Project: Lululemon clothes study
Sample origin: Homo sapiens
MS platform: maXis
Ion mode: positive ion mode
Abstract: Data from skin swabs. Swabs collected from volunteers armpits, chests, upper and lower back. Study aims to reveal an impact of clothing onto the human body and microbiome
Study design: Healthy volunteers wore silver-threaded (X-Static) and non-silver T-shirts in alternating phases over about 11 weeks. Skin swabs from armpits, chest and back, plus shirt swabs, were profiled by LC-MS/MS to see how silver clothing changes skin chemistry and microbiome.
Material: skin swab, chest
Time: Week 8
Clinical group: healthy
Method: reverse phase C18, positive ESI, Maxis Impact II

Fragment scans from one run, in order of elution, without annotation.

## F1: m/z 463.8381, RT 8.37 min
85.100 69
87.044 62
89.058 62
90.063 59
134.089 100
141.167 82
188.100 59
211.118 77
236.152 64
276.160 97
297.135 87
297.352 67
373.177 67
378.827 59
437.233 62
445.721 54
455.338 97
461.370 72

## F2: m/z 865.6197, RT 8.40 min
135.093 6
233.149 5
285.817 4
337.107 4
349.062 3
377.219 3
463.245 5
577.301 3
580.147 3
587.606 3
601.161 6
678.422 4
714.232 4
783.546 6
836.096 4
844.565 3
862.591 3
865.621 100

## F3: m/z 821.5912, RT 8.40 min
133.085 11
150.052 9
259.171 8
303.995 10
476.902 6
489.007 6
505.334 8
508.459 7
615.059 6
708.416 7
737.528 7
750.702 8
763.849 6
784.561 6
802.896 6
817.636 8
818.734 6
821.591 100

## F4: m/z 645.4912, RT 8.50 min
133.090 10
173.154 16
175.137 10
183.080 9
187.076 14
202.901 9
213.108 9
263.230 10
292.216 11
331.117 7
343.346 11
372.217 8
405.174 9
493.298 11
641.919 8
643.393 11
643.444 14
645.489 100

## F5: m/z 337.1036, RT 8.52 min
111.119 17
114.091 23
121.104 10
190.868 15
202.842 5
213.207 17
240.230 11
279.217 16
295.076 15
303.194 22
319.181 18
337.108 100

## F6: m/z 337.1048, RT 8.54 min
180.805 16
194.117 9
222.124 12
279.137 16
319.195 14
320.837 10
321.305 16
335.166 16
335.217 16
337.102 100

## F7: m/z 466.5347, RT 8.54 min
101.059 10
109.076 13
242.291 10
291.155 13
375.405 10
377.379 3
447.852 6
451.835 12
453.339 8
463.427 8
463.675 9
464.224 8
466.533 100

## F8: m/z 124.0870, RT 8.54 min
107.002 23
124.087 100

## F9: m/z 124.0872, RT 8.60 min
123.069 8
123.096 14
124.036 16
124.088 100

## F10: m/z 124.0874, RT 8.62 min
83.064 14
124.086 100

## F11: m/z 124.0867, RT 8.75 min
123.091 13
123.966 9
124.043 6
124.088 100
124.132 9

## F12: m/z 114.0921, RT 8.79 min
113.106 23
114.092 100

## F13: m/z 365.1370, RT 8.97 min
101.059 20
148.107 19
165.174 22
180.848 17
190.057 9
190.898 15
199.079 16
209.147 27
226.952 22
266.146 18
321.123 25
321.937 4
330.740 9
363.181 12
365.135 100

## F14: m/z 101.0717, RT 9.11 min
101.071 100

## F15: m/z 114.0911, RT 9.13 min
114.077 21
114.092 100

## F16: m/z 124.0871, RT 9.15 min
78.548 4
124.088 100

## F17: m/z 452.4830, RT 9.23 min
123.047 16
161.996 4
162.999 19
173.152 22
198.201 14
201.201 12
210.974 10
220.128 11
225.105 12
239.127 12
242.282 15
254.983 9
271.022 9
287.170 11
337.080 18
437.312 14
444.164 9
452.485 100

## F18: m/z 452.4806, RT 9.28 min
230.235 14
239.155 17
256.257 9
283.101 9
284.292 14
284.823 8
290.121 9
327.158 7
433.249 6
452.483 100

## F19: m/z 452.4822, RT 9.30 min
140.110 18
190.907 51
225.022 13
229.237 27
233.181 22
257.227 31
283.178 5
301.260 20
337.110 18
402.750 21
435.827 15
452.485 100

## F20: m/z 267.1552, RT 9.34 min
78.932 17
147.106 8
195.956 7
220.203 10
249.125 20
249.153 11
267.157 100

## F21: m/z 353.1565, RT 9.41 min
159.145 19
165.085 11
183.032 14
237.109 16
248.239 9
282.847 9
286.964 11
293.843 11
296.289 10
333.205 10
348.016 6
350.811 5
351.218 18
353.155 100

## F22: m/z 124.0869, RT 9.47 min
106.048 7
124.088 100

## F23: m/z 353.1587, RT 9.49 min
101.072 20
115.046 4
139.055 15
174.157 9
282.100 15
307.241 4
316.186 15
335.240 14
351.181 16
351.215 25
353.157 100

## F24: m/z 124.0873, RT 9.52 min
106.909 20
124.088 100

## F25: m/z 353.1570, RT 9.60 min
90.978 27
121.950 24
216.931 25
336.247 19
350.972 17
351.214 55
353.162 100

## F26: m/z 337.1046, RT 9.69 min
123.118 18
137.090 9
140.079 14
319.281 12
321.316 12
335.145 13
335.190 12
335.218 4
335.276 7
337.106 100

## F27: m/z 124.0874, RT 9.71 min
97.076 6
124.087 100

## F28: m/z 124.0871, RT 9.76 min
123.093 13
123.969 8
124.041 8
124.087 100
124.134 8

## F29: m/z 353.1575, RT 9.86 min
101.073 16
115.078 17
135.080 17
180.072 23
184.898 14
191.088 11
226.962 25
307.248 19
310.324 16
349.146 10
351.179 19
351.212 100

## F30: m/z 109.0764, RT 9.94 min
109.018 22
109.075 100
